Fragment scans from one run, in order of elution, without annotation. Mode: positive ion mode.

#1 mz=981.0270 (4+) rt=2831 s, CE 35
-----
1998.5198(100)
1094.7776(93)
1982.2137(59)
1934.4147(54)
1994.0251(45)
1979.8226(40)
1957.4427(36)
1977.1759(26)
943.8936(25)
1935.9030(21)
1992.7477(18)
870.5985(16)
1981.0558(15)
948.5909(15)
1972.4695(15)
1952.1188(14)
1045.9012(14)
1968.1418(13)
923.7694(12)
1984.5295(12)
1208.4072(12)
1965.5822(12)
640.6761(11)
1987.6427(10)
1231.3606(10)
1930.8287(10)
1932.8884(8)
1990.3053(8)
-----

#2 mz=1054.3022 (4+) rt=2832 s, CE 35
-----
1359.8661(100)
907.2500(88)
1949.7386(64)
1986.1218(53)
1924.4794(47)
1967.1008(37)
1976.7955(34)
1985.1370(31)
1962.8488(31)
1347.3578(31)
1996.4695(30)
1999.7899(30)
761.6927(28)
1201.6848(28)
942.6256(25)
1980.1022(25)
1995.7963(24)
1109.2959(24)
1263.2826(22)
1943.7786(21)
963.7219(20)
1874.1564(20)
1958.1780(20)
1999.0393(18)
749.0211(17)
999.1204(17)
1100.4609(16)
735.0074(16)
-----

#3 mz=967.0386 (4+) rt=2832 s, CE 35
-----
1971.3679(100)
1997.6497(95)
1978.4772(92)
1958.6082(51)
1942.3658(46)
1867.4503(44)
1985.3978(44)
1969.8485(43)
1963.3097(34)
1861.9281(32)
1895.4188(32)
1944.0951(24)
1973.1765(20)
1928.6409(20)
1989.2892(19)
1902.6866(19)
1992.5886(19)
1980.2556(16)
1986.3489(15)
1983.6088(15)
1970.6853(13)
1995.1227(13)
1965.2346(13)
1871.7018(12)
1915.3733(11)
1948.4572(10)
1885.7522(10)
1966.9274(9)
-----

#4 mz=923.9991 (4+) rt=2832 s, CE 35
-----
1994.6200(100)
1997.1122(41)
1962.4086(33)
1893.0070(23)
1990.6311(23)
1951.8469(20)
1921.7406(18)
1998.0302(18)
1978.5515(16)
1980.1047(16)
1969.9598(14)
1986.7472(14)
1963.3049(13)
1988.0519(12)
1977.6669(12)
1949.9088(10)
1984.1036(10)
1873.3551(8)
1961.3577(7)
1960.3884(7)
1965.8024(7)
1876.3802(6)
1910.0287(6)
1903.8429(6)
1165.9971(6)
1946.3977(6)
1907.2711(5)
1993.5824(5)
-----

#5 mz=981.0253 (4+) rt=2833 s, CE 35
-----
1094.7971(100)
943.8607(46)
1981.5266(19)
1045.8337(18)
870.7332(18)
1999.5754(17)
948.3649(13)
1958.3982(12)
1991.9128(12)
923.6219(11)
1989.5179(10)
640.4625(10)
1988.2006(8)
1993.7542(7)
1968.8801(6)
1956.4872(5)
1966.0756(5)
1964.7542(5)
1202.4565(5)
1920.7024(4)
1971.5260(4)
1312.7498(4)
1983.6498(3)
1949.7179(3)
1231.4783(3)
1225.0098(3)
787.4551(3)
1208.1016(3)
-----

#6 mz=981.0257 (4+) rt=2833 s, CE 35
-----
1094.9613(100)
944.0266(47)
870.8301(25)
1045.9438(20)
948.5032(18)
640.4219(11)
1966.3307(10)
1969.4122(7)
919.4827(6)
1991.8483(6)
1909.2147(5)
1998.9323(5)
1231.4818(5)
1312.7036(4)
923.8347(4)
901.9711(3)
1002.0049(3)
787.4397(3)
945.1781(3)
1225.4709(3)
641.4512(3)
1202.1301(3)
1975.7401(3)
918.3922(3)
1971.0447(2)
1945.3732(2)
1980.4877(2)
1982.7045(2)
-----

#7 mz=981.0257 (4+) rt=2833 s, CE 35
-----
1975.7975(100)
1997.3485(73)
1995.0963(72)
1925.2406(63)
1868.7145(61)
1977.2626(58)
1992.2758(57)
1970.7963(53)
1094.7823(48)
1861.4851(44)
1950.3129(40)
1998.8676(35)
1980.3375(33)
1924.2186(33)
1950.9723(24)
813.9237(24)
1894.3082(23)
919.4500(22)
1944.2102(21)
1937.0602(21)
1984.2521(21)
1963.2473(21)
1240.6748(21)
1973.0217(20)
1927.8273(20)
1969.6921(19)
944.1147(19)
1996.5529(19)
-----

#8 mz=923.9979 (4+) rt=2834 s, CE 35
-----
1980.0369(100)
1992.2454(76)
1929.8368(65)
1018.5823(60)
1993.5164(59)
1976.3219(49)
1970.5963(47)
1983.3966(43)
886.6802(37)
1980.7601(30)
1981.6469(29)
1954.0062(29)
1998.5924(27)
1996.6693(27)
891.3168(25)
1967.6547(20)
1957.8342(17)
794.4460(14)
640.5051(13)
1903.0603(13)
1949.8464(12)
1915.6708(12)
1941.4323(12)
1961.9584(12)
1944.6925(10)
1977.0657(10)
1986.4260(10)
1923.8290(9)
-----

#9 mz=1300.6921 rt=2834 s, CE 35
-----
1071.5312(100)
838.4975(62)
594.4347(61)
1001.5039(33)
1283.5828(30)
1282.8712(17)
1100.5342(12)
609.4020(9)
821.2308(9)
577.4235(8)
1168.6746(7)
1053.6675(6)
861.4833(6)
984.5204(6)
827.4912(5)
741.5009(4)
1043.6147(4)
707.3115(3)
689.3719(2)
-----

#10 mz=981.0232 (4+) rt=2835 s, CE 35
-----
1094.9167(100)
943.9991(43)
948.5073(24)
870.8367(21)
1046.0261(15)
640.4328(10)
1999.7859(9)
923.8658(6)
919.2941(5)
1002.3625(5)
1964.4080(4)
1202.3015(4)
1935.3475(4)
945.2336(4)
1312.8025(4)
1225.1753(3)
787.6229(3)
902.0270(3)
491.4036(2)
918.5963(2)
-----

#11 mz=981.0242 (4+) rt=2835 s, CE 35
-----
1094.9075(100)
1980.8280(46)
943.9698(36)
1905.2463(35)
1994.9921(24)
1045.8116(23)
1974.5319(18)
870.7333(16)
1990.3617(15)
1975.5071(14)
1964.9447(14)
1987.8981(13)
1986.5231(13)
1953.6614(12)
1997.6121(12)
948.3816(11)
1952.0701(11)
1900.0880(10)
1966.7859(10)
1973.3251(9)
640.6420(9)
1977.8561(9)
1998.5814(8)
1995.8318(8)
1994.0969(7)
1225.5085(7)
1983.2205(7)
1127.2260(7)
-----

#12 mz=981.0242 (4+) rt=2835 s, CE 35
-----
1999.1019(100)
1993.8694(22)
1940.5131(19)
1931.5155(10)
1949.7770(9)
1208.1218(9)
951.4766(8)
1952.5465(8)
1976.2131(8)
1923.2307(7)
1955.1993(7)
1984.0458(7)
1945.8015(7)
1998.3890(7)
1986.4222(6)
1869.7146(6)
1935.2281(6)
1997.2952(6)
1864.3805(6)
1920.8175(6)
1857.7755(6)
1968.0646(6)
1987.2795(5)
1978.6283(5)
1230.8096(4)
1970.2728(4)
1094.4470(4)
1868.0647(4)
-----

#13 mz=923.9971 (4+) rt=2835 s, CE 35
-----
1018.5334(100)
1987.4122(65)
886.7299(45)
1931.8014(40)
1999.6843(39)
891.1399(33)
1982.4407(28)
1998.6262(27)
640.4642(25)
1973.1835(23)
1990.6742(23)
1976.3063(21)
1914.6335(20)
1997.7380(20)
969.6492(20)
1995.5297(18)
1845.7361(17)
1884.1268(16)
1922.1793(15)
794.4467(10)
1959.3030(10)
1965.1849(10)
1994.1432(10)
1993.4183(9)
1983.1472(9)
1889.5377(9)
1992.5042(9)
1109.4185(8)
-----

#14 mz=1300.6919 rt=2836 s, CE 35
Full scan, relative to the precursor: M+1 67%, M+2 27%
-----
1071.5812(100)
594.3868(68)
838.4565(65)
1001.5656(39)
1283.7421(38)
1282.9028(25)
1100.6062(11)
577.4298(9)
1053.5735(9)
1168.6050(8)
821.5439(7)
609.4199(6)
1043.6454(6)
861.4786(5)
984.6536(5)
741.5891(4)
772.5833(4)
827.4660(4)
664.4427(3)
-----

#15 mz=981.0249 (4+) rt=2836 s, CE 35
-----
1917.3114(100)
1959.8583(47)
1987.9806(47)
1094.6561(41)
1981.5480(30)
1975.1080(29)
1942.7654(28)
1965.7688(26)
1948.0836(26)
1949.8907(26)
1994.6921(22)
1968.6586(22)
943.6798(21)
1996.5447(21)
1990.6345(18)
1963.5808(17)
1983.8873(16)
1989.9264(16)
1947.2770(16)
1957.8732(14)
1969.9949(13)
1955.8151(13)
1978.1761(13)
1949.0760(12)
1953.4794(12)
1992.5323(11)
1969.3314(11)
1887.0848(10)
-----

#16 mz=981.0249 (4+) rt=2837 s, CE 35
-----
1094.9034(100)
944.0183(50)
870.7775(26)
1045.9614(22)
948.6041(20)
640.4680(11)
919.3391(7)
923.8538(6)
1985.8710(6)
1946.3546(6)
1972.5275(6)
1312.6246(5)
1964.9509(5)
787.5366(4)
1202.4041(4)
902.1095(4)
1962.4047(3)
1996.0363(3)
1225.1260(3)
1944.2883(3)
944.9265(3)
1002.0586(3)
1231.3057(3)
641.5181(2)
491.3438(2)
1947.7405(2)
1968.9666(2)
1313.7954(2)
-----

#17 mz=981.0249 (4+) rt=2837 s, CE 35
-----
1095.0801(100)
944.1246(58)
870.8512(24)
948.6780(22)
1046.0037(22)
640.4946(11)
919.5117(9)
1994.4249(7)
923.8254(6)
1002.2546(5)
902.0577(5)
1225.4529(4)
787.5593(4)
1094.4398(4)
1985.5226(3)
1996.7762(3)
641.5121(3)
1312.6643(3)
1997.6565(3)
918.7644(2)
1202.2275(2)
1231.5154(2)
1998.8064(2)
-----

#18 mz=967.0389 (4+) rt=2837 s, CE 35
-----
1998.6110(100)
1956.6619(72)
1973.9022(57)
1990.2235(55)
1212.3872(45)
1934.5800(42)
1042.0891(36)
1951.0406(33)
937.7130(31)
1142.4498(26)
1933.0167(26)
1999.7999(24)
1953.8645(23)
1829.8860(20)
1203.1711(20)
1903.2894(17)
1954.5040(17)
1965.7986(17)
1988.9071(17)
905.3818(16)
1969.8466(14)
990.0237(13)
924.6371(12)
1980.0579(11)
1948.6764(11)
1987.3842(11)
1975.1716(9)
1965.1793(9)
-----

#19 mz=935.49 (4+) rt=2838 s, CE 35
-----
1133.2207(100)
1989.2045(46)
1980.0115(45)
1993.4608(37)
1935.0082(32)
1999.0847(28)
1923.9666(28)
1926.1615(27)
1984.6517(25)
1962.5455(24)
1975.1583(23)
1985.8728(23)
1990.4152(22)
1972.2953(18)
1963.8138(17)
1943.9500(16)
1972.9833(14)
1961.2517(13)
1876.1342(12)
1165.6476(12)
1987.6711(11)
1931.5050(10)
1899.9587(9)
1818.5787(9)
1982.2777(8)
1969.4104(8)
1018.8540(8)
1954.2145(8)
-----

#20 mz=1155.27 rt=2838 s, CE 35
-----
1102.7605(100)
-----

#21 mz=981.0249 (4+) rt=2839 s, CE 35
-----
1095.0604(100)
944.1635(49)
870.8760(24)
1046.0719(24)
948.5046(16)
640.4752(10)
1002.5536(7)
923.9115(6)
919.4814(6)
1923.0823(4)
1202.3984(4)
787.4875(4)
1225.4323(3)
641.6176(3)
949.1439(3)
1990.2047(3)
1903.7269(3)
1312.8026(3)
918.5381(2)
491.4292(2)
1992.4872(2)
1231.1053(2)
902.0203(2)
1921.9911(2)
-----

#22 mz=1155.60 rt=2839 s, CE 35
-----
1083.4219(100)
1133.0477(54)
1096.5206(18)
-----

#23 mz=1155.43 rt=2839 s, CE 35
-----
1107.8417(100)
1116.1157(80)
-----

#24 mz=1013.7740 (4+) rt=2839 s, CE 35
-----
1989.9769(100)
1979.6003(40)
1982.9812(38)
1994.2509(32)
1995.1788(29)
1996.4402(22)
1997.2455(17)
1967.1082(14)
1999.2799(14)
1972.5959(13)
1976.5824(12)
1968.1527(12)
1935.6638(11)
1913.9335(11)
1986.4178(11)
1852.5519(10)
1991.4491(9)
1964.2712(9)
1998.5304(8)
1962.5618(8)
1984.2898(8)
1971.8571(7)
1970.6667(6)
1912.4921(5)
1750.7761(5)
1906.3004(5)
1923.2322(5)
1898.0609(5)
-----

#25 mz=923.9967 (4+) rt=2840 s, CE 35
-----
1018.7614(100)
886.9042(72)
1980.1427(65)
1997.3966(54)
891.3990(25)
1973.9725(24)
794.7697(21)
969.9211(19)
1982.3900(16)
1983.4939(14)
1986.3490(12)
640.5246(11)
1862.7745(10)
1943.1360(10)
1989.2401(10)
1995.8411(10)
787.4344(7)
1149.2045(7)
1990.7262(7)
866.7564(7)
888.0942(7)
1019.5778(6)
1908.8263(6)
1964.8719(6)
1892.6794(6)
1999.2372(6)
1950.8507(5)
1992.3324(5)
-----

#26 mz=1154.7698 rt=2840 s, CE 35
-----
1083.4084(100)
1098.1802(82)
1118.5303(75)
-----

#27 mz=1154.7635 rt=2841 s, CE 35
-----
1961.9215(100)
1908.4993(20)
1924.0658(14)
1981.8243(9)
1954.8512(9)
1974.2952(9)
1926.0891(8)
1976.8053(8)
1997.9724(7)
1986.1033(7)
1893.3689(7)
1978.9226(6)
1960.5609(5)
1994.3278(5)
1968.1268(4)
1975.7025(4)
1992.6428(4)
1971.0782(4)
1981.0199(4)
1875.6354(4)
1986.7657(4)
1995.4280(4)
1873.8578(4)
1955.5177(3)
1937.4628(3)
1999.7963(3)
1932.9811(3)
1990.8903(3)
-----

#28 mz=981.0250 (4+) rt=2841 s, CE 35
-----
1095.0615(100)
944.1426(63)
870.8007(27)
1999.9794(20)
1046.0150(20)
948.6410(19)
640.4636(11)
919.4276(9)
1949.2092(9)
1938.1902(7)
923.9656(6)
1002.3896(5)
1981.4149(4)
901.9255(4)
1202.3948(4)
1312.7126(3)
918.6232(3)
641.5221(3)
945.4890(3)
1975.4392(3)
787.4379(3)
1934.7665(3)
1999.3500(2)
1974.3558(2)
1956.0797(2)
1984.1249(2)
1998.4435(2)
1089.4983(2)
-----

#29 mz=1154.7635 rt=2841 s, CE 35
-----
1130.7245(100)
-----

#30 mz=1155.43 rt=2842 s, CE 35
-----
1096.7625(100)
-----

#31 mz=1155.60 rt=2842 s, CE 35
-----
1988.6007(100)
1997.0502(45)
1960.3324(34)
1972.5673(28)
1978.7435(27)
1947.2950(26)
1775.6232(19)
1921.8586(17)
1989.6681(16)
1980.5916(16)
1987.8483(15)
1981.7830(15)
1919.6129(15)
1870.0094(14)
1925.9711(13)
1974.0945(13)
1968.2581(12)
1991.1477(12)
1877.6301(11)
1999.7003(11)
1895.2640(11)
1998.5504(11)
1189.1423(11)
1954.5345(10)
1893.3495(9)
1983.7487(9)
1967.4026(9)
1986.6213(9)
-----

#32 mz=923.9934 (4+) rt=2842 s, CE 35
-----
1018.6819(100)
886.8649(93)
1977.7448(64)
1926.7766(64)
1939.3915(58)
1964.5159(47)
794.6072(43)
1935.6101(43)
891.3642(42)
1971.1760(37)
1959.3219(37)
969.7320(36)
1999.1224(27)
1913.1882(26)
1948.0001(24)
1819.0743(19)
1976.1141(18)
1991.5480(18)
1938.3046(16)
640.4263(15)
1946.0992(12)
1987.3425(12)
1949.3407(10)
1958.0638(10)
1972.7347(9)
1979.8607(9)
862.1835(9)
1941.6703(8)
-----

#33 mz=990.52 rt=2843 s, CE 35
-----
968.7686(100)
965.9329(97)
840.6541(58)
971.4579(55)
825.6731(27)
-----

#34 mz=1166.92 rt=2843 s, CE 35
-----
1093.4269(100)
976.7657(80)
960.6356(39)
722.6115(20)
859.6571(16)
1009.6227(16)
977.4656(10)
1149.8491(10)
-----

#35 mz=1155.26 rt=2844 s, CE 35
-----
1952.9515(100)
1988.6339(72)
1968.9283(47)
1977.3488(37)
1931.7762(28)
1976.6163(26)
1944.2415(25)
1937.1176(19)
1997.7089(17)
1947.8508(16)
1919.5028(14)
1975.5341(14)
1993.6735(14)
1995.4792(13)
1985.4608(12)
1972.4757(12)
1980.2924(11)
1973.2141(11)
1970.6637(11)
1981.2509(11)
1990.0641(9)
1964.9723(9)
1973.8986(8)
1949.4841(8)
1987.0121(8)
1825.3158(6)
1885.9319(6)
1960.8713(6)
-----

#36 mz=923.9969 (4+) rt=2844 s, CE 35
-----
1962.7086(100)
1974.4076(76)
1944.0150(59)
1999.7076(51)
1991.4021(50)
1970.1583(30)
1935.1256(24)
1960.3527(23)
1971.7010(21)
1018.8937(19)
1990.2899(17)
1941.2343(16)
886.7850(16)
1998.1642(15)
1986.9166(14)
1933.7390(14)
1936.5104(13)
1961.0387(10)
1968.3440(9)
1997.1871(9)
969.6016(8)
1985.2532(8)
1946.7325(8)
1952.2118(7)
1993.8372(7)
1983.6780(7)
1904.7592(6)
1982.5583(6)
-----

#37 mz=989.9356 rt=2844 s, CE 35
-----
940.4082(100)
956.4326(93)
-----

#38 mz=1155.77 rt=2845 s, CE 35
-----
1083.5782(100)
1118.7976(53)
1099.9788(33)
1133.3314(32)
1097.0427(31)
840.4824(27)
1130.2009(15)
1115.8457(12)
-----

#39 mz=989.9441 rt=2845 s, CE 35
-----
840.8199(100)
-----

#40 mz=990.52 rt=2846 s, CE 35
-----
976.6534(100)
971.5292(99)
-----

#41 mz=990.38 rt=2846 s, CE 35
-----
971.5510(100)
-----

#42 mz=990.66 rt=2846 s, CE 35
-----
965.8132(100)
959.0640(20)
971.7842(20)
825.6857(16)
903.0127(16)
840.5145(15)
956.5935(12)
841.6653(12)
791.7896(11)
-----

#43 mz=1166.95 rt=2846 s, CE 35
-----
1036.4000(100)
1132.6914(57)
1079.5992(55)
863.6925(42)
1148.2935(33)
940.9860(32)
871.5470(23)
1137.6594(22)
1005.3489(21)
1135.6201(18)
998.8121(14)
-----

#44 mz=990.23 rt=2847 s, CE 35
-----
971.7118(100)
657.1623(80)
-----

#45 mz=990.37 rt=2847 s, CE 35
-----
770.4983(100)
975.5968(89)
-----

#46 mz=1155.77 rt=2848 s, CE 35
-----
1118.8860(100)
1083.3977(72)
1096.9060(49)
1097.9617(31)
840.7137(28)
-----

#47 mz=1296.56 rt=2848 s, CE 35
-----
1275.2899(100)
1277.4355(92)
1016.8651(82)
752.6411(67)
1279.9136(52)
1278.7874(48)
1266.2754(42)
644.1366(36)
1026.5225(31)
1210.6096(27)
880.0726(25)
560.5546(14)
-----

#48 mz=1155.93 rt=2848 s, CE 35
-----
1083.7855(100)
1133.3696(33)
1118.8671(29)
1126.4116(17)
1097.2273(15)
1130.5850(14)
1116.1250(13)
1080.6658(12)
-----

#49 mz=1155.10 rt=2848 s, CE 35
-----
1139.9828(100)
-----

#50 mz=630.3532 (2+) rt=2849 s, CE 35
-----
1031.5863(100)
229.1454(12)
564.8843(12)
821.4454(9)
1032.7026(7)
916.6423(4)
1014.6099(3)
523.3843(3)
1045.6841(3)
689.6073(3)
708.4222(3)
607.4879(2)
-----

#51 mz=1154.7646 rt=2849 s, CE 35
-----
1988.4523(100)
1973.5251(46)
1945.4095(36)
1993.3282(22)
1936.6205(22)
1937.2595(22)
1990.7043(11)
1977.5906(9)
1975.6213(9)
1949.3285(9)
1971.4125(9)
1980.6969(7)
1938.8700(5)
1982.8807(5)
1995.0632(5)
1940.0408(4)
1933.3202(4)
1999.1332(4)
1950.0045(4)
1989.5504(4)
1998.0746(4)
1974.5670(4)
1964.2731(3)
1960.0865(3)
1946.3036(3)
1966.6442(2)
1961.0829(2)
1996.4128(2)
-----

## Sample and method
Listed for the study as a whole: food metagenome, blank sample
Instrument: LTQ-FT (Thermo Fisher Scientific)
Sample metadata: organism: food metagenome; food: Yogurt
Project: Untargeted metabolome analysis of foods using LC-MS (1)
